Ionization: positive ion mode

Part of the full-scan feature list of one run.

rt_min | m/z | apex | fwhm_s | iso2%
15.93 | 611.465 | 1.5e3 | 6 | 13
15.93 | 637.266 | 5.3e2 | 6 | -
15.93 | 284.293 | 3.4e2 | 7 | -
15.94 | 773.519 | 4.6e2 | 6 | 16
15.94 | 808.556 | 2.5e2 | 6 | 20
15.94 | 661.298 | 1.7e2 | 5 | -
15.94 | 755.510 | 1.5e2 | 4 | 14
15.95 | 813.512 | 1.1e3 | 6 | 15
15.95 | 601.429 | 3.9e2 | 7 | -
15.96 | 600.416 | 5.6e2 | 5 | -
15.96 | 383.256 | 2.2e2 | 6 | -
15.97 | 624.287 | 5.5e2 | 8 | -
15.97 | 617.419 | 4.9e2 | 5 | 13
15.97 | 317.209 | 2.3e2 | 6 | -
15.97 | 615.410 | 1.5e2 | 7 | -
15.97 | 599.409 | 3.3e2 | 5 | -
15.97 | 181.122 | 2.1e2 | 6 | -
15.97 | 633.413 | 1.8e2 | 6 | -
15.98 | 623.283 | 1.5e3 | 7 | 9
15.99 | 817.508 | 1.8e2 | 5 | -
16.00 | 622.277 | 5.9e2 | 9 | -
16.01 | 310.308 | 4.4e2 | 7 | 3
16.01 | 311.311 | 1.4e2 | 4 | -
16.03 | 785.448 | 1.5e2 | 4 | -
16.04 | 811.495 | 1.2e3 | 5 | 18
16.04 | 609.450 | 9.5e2 | 5 | -
16.04 | 789.517 | 2.2e2 | 5 | -
16.04 | 827.474 | 1.6e2 | 5 | -
16.05 | 806.540 | 3.5e2 | 5 | -
16.05 | 627.462 | 3.1e2 | 5 | -
16.13 | 843.525 | 1.8e2 | 5 | 19
16.21 | 147.932 | 3.0e2 | 70 | -
16.22 | 101.070 | 4.9e2 | 58 | -
16.22 | 149.932 | 2.8e2 | 70 | -
16.25 | 629.277 | 2.7e2 | 5 | -
16.28 | 607.027 | 7.9e2 | 6 | -
16.28 | 1235.561 | 1.7e2 | 5 | 35
16.29 | 608.258 | 1.3e4 | 6 | -
16.29 | 609.299 | 6.6e3 | 7 | -
16.29 | 606.656 | 5.7e2 | 3 | -
16.30 | 1213.567 | 9.3e3 | 6 | 25
16.30 | 605.642 | 1.8e2 | 4 | -
16.30 | 608.030 | 1.0e4 | 5 | -
16.30 | 607.859 | 1.0e4 | 7 | -
16.30 | 609.012 | 5.9e3 | 5 | -
16.30 | 606.857 | 9.3e2 | 6 | -
16.31 | 606.268 | 8.4e3 | 5 | -
16.31 | 1212.570 | 3.0e2 | 6 | -
16.31 | 641.297 | 2.9e2 | 9 | -
16.34 | 622.280 | 6.4e2 | 9 | -
16.35 | 639.281 | 1.3e3 | 10 | -
16.35 | 655.276 | 1.2e3 | 9 | 23
16.35 | 623.287 | 1.0e3 | 9 | 9
16.35 | 673.288 | 4.9e2 | 9 | -
16.35 | 651.285 | 4.6e2 | 9 | 17
16.35 | 621.276 | 3.8e2 | 10 | -
16.35 | 638.277 | 2.6e2 | 11 | -
16.35 | 689.286 | 2.5e2 | 9 | -
16.35 | 671.275 | 2.4e2 | 12 | -
16.38 | 605.274 | 1.0e3 | 4 | -
16.38 | 931.541 | 4.4e2 | 6 | -
16.39 | 585.448 | 1.7e3 | 4 | 11
16.39 | 926.584 | 7.0e2 | 6 | 18
16.39 | 567.440 | 1.4e2 | 5 | -
16.52 | 579.258 | 1.6e2 | 5 | -
16.57 | 345.244 | 4.4e2 | 8 | 8
16.60 | 147.932 | 3.1e2 | 36 | -
16.60 | 149.932 | 2.9e2 | 36 | -
16.65 | 377.216 | 1.7e2 | 6 | 22
16.67 | 391.278 | 1.6e3 | 4 | -
16.67 | 279.158 | 1.6e2 | 4 | -
16.68 | 149.023 | 2.9e2 | 5 | -
16.70 | 371.311 | 8.6e2 | 5 | -
16.89 | 738.515 | 1.7e2 | 3 | 13
16.93 | 698.448 | 1.5e2 | 2 | -
16.94 | 765.533 | 8.6e2 | 4 | -
16.95 | 855.404 | 3.2e2 | 8 | -
16.96 | 585.442 | 5.0e3 | 7 | -
16.96 | 790.546 | 3.3e2 | 6 | -
16.96 | 793.564 | 1.5e2 | 6 | -
16.96 | 834.572 | 1.4e2 | 4 | -
16.98 | 567.440 | 6.1e2 | 5 | 11
16.98 | 307.224 | 5.2e2 | 7 | -
16.99 | 335.255 | 6.4e2 | 7 | -
17.00 | 792.562 | 3.5e2 | 6 | -
17.01 | 853.403 | 3.1e2 | 7 | -
17.01 | 788.529 | 1.8e2 | 5 | -
17.01 | 856.406 | 1.5e2 | 8 | -
17.01 | 338.333 | 1.7e3 | 3 | -
17.01 | 339.344 | 5.3e2 | 4 | -
17.02 | 764.529 | 1.8e3 | 6 | -
17.02 | 769.487 | 4.4e2 | 9 | -
17.02 | 785.462 | 2.0e2 | 10 | -
17.02 | 541.386 | 1.5e2 | 6 | -
17.03 | 766.537 | 2.4e2 | 5 | -
17.04 | 738.479 | 1.9e2 | 4 | -
17.06 | 606.284 | 3.0e2 | 8 | -
17.13 | 613.481 | 1.3e3 | 15 | -
17.13 | 954.615 | 6.6e2 | 20 | -
17.15 | 101.068 | 6.2e2 | 38 | -
17.16 | 557.602 | 5.5e2 | 4 | 11
17.17 | 575.612 | 3.6e2 | 4 | -
17.17 | 959.574 | 2.1e2 | 16 | -
17.19 | 614.486 | 5.5e2 | 15 | 8
17.19 | 955.619 | 3.8e2 | 19 | -
17.23 | 519.297 | 1.4e2 | 12 | -
17.25 | 606.280 | 1.7e2 | 5 | -
17.34 | 147.932 | 3.3e2 | 47 | -
17.44 | 587.463 | 1.4e3 | 4 | 9
17.44 | 766.545 | 1.1e3 | 4 | 14
17.44 | 771.502 | 2.2e2 | 4 | -
17.44 | 569.448 | 2.0e2 | 3 | -
17.44 | 857.421 | 1.6e2 | 4 | 15
17.49 | 883.433 | 2.8e2 | 4 | 14
17.49 | 881.435 | 2.3e2 | 4 | -
17.50 | 613.478 | 3.0e3 | 4 | 11
17.50 | 792.560 | 1.2e3 | 5 | 17
17.50 | 797.518 | 2.5e2 | 5 | 20
17.50 | 595.473 | 2.1e2 | 4 | -
17.50 | 818.581 | 1.7e2 | 3 | -
17.50 | 820.594 | 1.7e2 | 4 | -
17.50 | 335.254 | 4.8e2 | 5 | -
17.51 | 529.391 | 1.4e2 | 6 | -
17.52 | 766.517 | 1.6e2 | 4 | -
17.58 | 149.931 | 3.4e2 | 47 | -
17.59 | 102.127 | 4.2e2 | 5 | -
17.60 | 144.983 | 2.4e2 | 13 | 49
17.60 | 103.958 | 1.4e2 | 12 | -
17.65 | 606.284 | 1.8e2 | 14 | -
17.80 | 933.522 | 9.8e2 | 2 | -
17.80 | 893.485 | 7.0e2 | 3 | -
17.81 | 959.565 | 6.1e3 | 2 | 27
17.81 | 975.541 | 1.2e3 | 3 | -
17.81 | 613.482 | 8.9e2 | 3 | 18
17.81 | 732.563 | 7.1e2 | 2 | 17
17.81 | 954.612 | 4.3e2 | 3 | -
17.81 | 977.549 | 4.1e2 | 4 | -
17.81 | 965.541 | 3.8e2 | 2 | -
17.81 | 1143.436 | 2.9e2 | 2 | -
17.81 | 750.510 | 2.6e2 | 3 | -
17.81 | 141.988 | 2.6e2 | 3 | -
17.81 | 302.897 | 2.3e2 | 3 | -
17.82 | 497.246 | 1.4e3 | 3 | -
17.82 | 100.507 | 1.1e3 | 7 | -
17.82 | 184.981 | 1.1e3 | 2 | -
17.82 | 498.248 | 9.7e2 | 3 | -
17.82 | 145.954 | 7.5e2 | 3 | -
17.82 | 291.888 | 6.6e2 | 2 | -
17.82 | 1039.514 | 6.5e2 | 2 | 68
17.82 | 659.363 | 6.4e2 | 3 | -
17.82 | 250.863 | 5.8e2 | 2 | -
17.82 | 101.967 | 5.4e2 | 3 | -
17.82 | 293.886 | 5.3e2 | 2 | -
17.82 | 186.981 | 5.2e2 | 3 | 19
17.82 | 117.960 | 4.8e2 | 4 | -
17.82 | 252.859 | 4.7e2 | 2 | -
17.82 | 142.992 | 3.8e2 | 3 | -
17.82 | 114.959 | 3.0e2 | 3 | -
17.82 | 101.510 | 2.6e2 | 4 | -
17.82 | 133.977 | 2.3e2 | 3 | -
17.82 | 335.152 | 2.3e2 | 3 | -
17.82 | 295.884 | 2.2e2 | 3 | -
17.82 | 101.013 | 2.1e2 | 4 | -
17.82 | 254.858 | 1.9e2 | 2 | -
17.82 | 1043.513 | 1.5e2 | 3 | -
17.83 | 139.988 | 5.6e2 | 5 | -
17.83 | 274.902 | 1.8e2 | 3 | -
17.83 | 182.963 | 4.9e2 | 7 | -
17.83 | 100.014 | 2.0e2 | 6 | -
17.83 | 223.989 | 1.8e2 | 6 | -
17.85 | 137.966 | 2.1e2 | 9 | -
17.86 | 154.968 | 4.1e2 | 10 | -
17.86 | 178.992 | 1.6e2 | 9 | -
17.86 | 108.964 | 1.6e2 | 10 | -
17.86 | 496.248 | 1.4e2 | 6 | -
17.89 | 131.931 | 3.6e2 | 3 | -
17.89 | 133.931 | 3.1e2 | 2 | -
17.89 | 174.957 | 2.3e2 | 2 | -
17.89 | 172.958 | 2.2e2 | 3 | -
17.89 | 135.928 | 1.5e2 | 3 | -
18.00 | 258.881 | 2.3e2 | 10 | -
18.00 | 114.966 | 1.5e2 | 36 | -
18.01 | 113.959 | 8.8e2 | 29 | -
18.01 | 142.963 | 1.6e2 | 57 | -
18.02 | 111.970 | 1.6e2 | 19 | -
18.03 | 246.861 | 4.1e2 | 18 | -
18.06 | 287.887 | 2.9e2 | 21 | -
18.06 | 130.968 | 1.8e2 | 21 | -
18.10 | 259.856 | 1.5e2 | 22 | -
18.11 | 258.877 | 2.0e2 | 10 | -
18.19 | 182.982 | 2.1e2 | 6 | -
18.27 | 186.959 | 2.4e2 | 25 | -
18.44 | 182.977 | 1.8e2 | 5 | -
18.46 | 186.963 | 2.4e2 | 8 | -
18.57 | 186.956 | 1.5e2 | 10 | -
18.66 | 186.966 | 2.2e2 | 4 | -
18.91 | 186.967 | 2.2e2 | 9 | -
18.94 | 182.968 | 1.4e2 | 6 | -
19.05 | 145.954 | 2.1e2 | 53 | -
19.19 | 186.968 | 2.3e2 | 20 | -
